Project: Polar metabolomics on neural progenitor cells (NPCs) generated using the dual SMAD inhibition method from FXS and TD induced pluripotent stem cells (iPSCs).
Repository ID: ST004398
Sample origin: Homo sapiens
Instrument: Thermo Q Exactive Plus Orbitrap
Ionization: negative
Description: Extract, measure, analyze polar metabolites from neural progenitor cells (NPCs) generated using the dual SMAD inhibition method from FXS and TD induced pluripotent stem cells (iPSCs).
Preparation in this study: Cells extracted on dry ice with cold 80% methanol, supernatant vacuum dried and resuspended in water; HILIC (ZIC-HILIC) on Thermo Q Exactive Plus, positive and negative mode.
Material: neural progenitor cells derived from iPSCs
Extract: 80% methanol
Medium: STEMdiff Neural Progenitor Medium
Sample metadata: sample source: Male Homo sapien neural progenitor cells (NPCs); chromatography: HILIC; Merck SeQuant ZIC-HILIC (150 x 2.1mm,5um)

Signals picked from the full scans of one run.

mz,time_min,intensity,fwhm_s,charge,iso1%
278.116,8.42,1.6e5,6,-,-
283.131,8.42,1.6e5,4,-,-
226.084,8.42,1.5e5,6,-,-
96.044,8.42,1.4e5,8,-,-
222.078,8.42,1.4e5,11,-,-
242.068,8.42,1.4e5,4,-,-
256.084,8.42,1.4e5,6,-,-
223.083,8.42,1.3e5,4,-,-
181.072,8.42,1.3e5,11,-,-
227.093,8.42,1.3e5,6,-,-
276.100,8.42,1.3e5,4,-,-
657.124,8.42,4.6e5,13,1,26
264.023,8.42,1.6e5,7,-,-
153.035,8.44,2.2e5,8,-,-
328.047,8.44,1.7e5,10,-,-
306.127,8.45,2.8e5,3,-,-
306.022,8.45,2.6e5,3,-,-
391.095,8.45,1.5e5,11,-,-
102.055,8.47,8.2e5,11,-,-
74.992,8.47,1.9e5,8,-,-
310.077,8.47,1.3e5,11,-,-
488.028,8.47,3.7e5,13,-,-
410.050,8.47,3.0e5,12,1,17
308.694,8.49,1.7e5,7,-,-
103.998,8.49,1.6e5,17,-,-
185.111,8.49,1.6e5,8,-,-
177.033,8.49,1.4e5,7,-,-
303.493,8.49,1.6e5,8,-,-
338.066,8.51,9.3e5,13,1,11
288.066,8.51,8.2e5,12,1,14
304.061,8.51,5.0e5,11,-,-
76.519,8.51,4.4e5,11,-,-
254.078,8.51,4.0e5,12,-,-
212.093,8.51,3.9e5,10,-,-
255.100,8.51,3.2e5,4,-,-
361.119,8.51,3.2e5,7,-,-
143.045,8.51,2.7e5,14,-,-
187.073,8.51,2.5e5,8,-,-
148.062,8.51,2.2e5,6,-,-
224.093,8.51,2.1e5,10,-,-
160.006,8.51,1.7e5,7,-,-
149.071,8.51,1.5e5,8,-,-
498.104,8.51,1.5e5,11,-,-
83.012,8.51,1.3e5,10,-,-
651.115,8.52,2.2e5,14,-,-
637.143,8.52,2.0e5,13,-,-
243.062,8.52,1.9e5,14,-,-
305.045,8.52,1.8e5,11,-,-
82.040,8.54,9.9e5,8,-,-
94.003,8.54,9.8e5,10,-,-
146.035,8.54,8.6e5,6,-,-
117.019,8.54,4.9e5,4,-,-
158.035,8.54,3.5e5,10,-,-
169.051,8.54,3.3e5,10,-,-
123.030,8.54,3.0e5,6,-,-
180.077,8.54,2.9e5,6,-,-
176.082,8.54,2.8e5,58,-,-
230.104,8.54,2.8e5,7,-,-
155.035,8.54,2.8e5,8,-,-
227.105,8.54,2.7e5,7,-,-
199.062,8.54,2.6e5,6,-,-
240.089,8.54,2.4e5,7,-,-
153.066,8.54,2.3e5,21,-,-
217.073,8.54,2.3e5,10,-,-
223.073,8.54,2.2e5,9,-,-
210.088,8.54,1.9e5,13,-,-
215.093,8.54,1.9e5,7,-,-
257.115,8.54,1.8e5,11,-,-
197.057,8.54,1.8e5,6,-,-
197.082,8.54,1.7e5,6,-,-
228.099,8.54,1.6e5,14,-,-
234.099,8.54,1.5e5,8,-,-
125.071,8.54,1.3e5,7,-,-
98.965,8.54,1.3e5,6,-,-
459.086,8.54,3.2e5,7,1,21
475.098,8.54,2.2e5,6,1,32
308.699,8.54,1.6e5,4,-,-
303.488,8.54,1.5e5,4,-,-
264.109,8.56,2.2e5,11,-,-
306.244,8.56,1.9e5,10,-,-
497.095,8.56,1.8e5,8,-,-
378.098,8.56,1.4e5,11,-,-
225.089,8.58,5.2e5,7,-,-
204.088,8.58,4.2e5,10,-,-
382.100,8.58,2.9e5,7,-,-
153.029,8.58,2.7e5,10,-,-
153.997,8.58,2.0e5,6,-,-
337.063,8.58,1.9e5,6,-,-
295.093,8.58,1.7e5,7,-,-
127.014,8.58,1.7e5,8,-,-
239.068,8.58,1.6e5,4,-,-
148.070,8.58,1.6e5,6,-,-
227.068,8.58,1.6e5,10,-,-
235.083,8.58,1.4e5,6,-,-
521.132,8.59,9.5e5,4,1,14
315.069,8.59,3.3e5,8,1,29
488.163,8.59,1.5e5,7,-,-
218.067,8.61,5.5e5,11,-,-
211.073,8.61,3.1e5,10,-,-
529.118,8.61,2.3e5,6,-,-
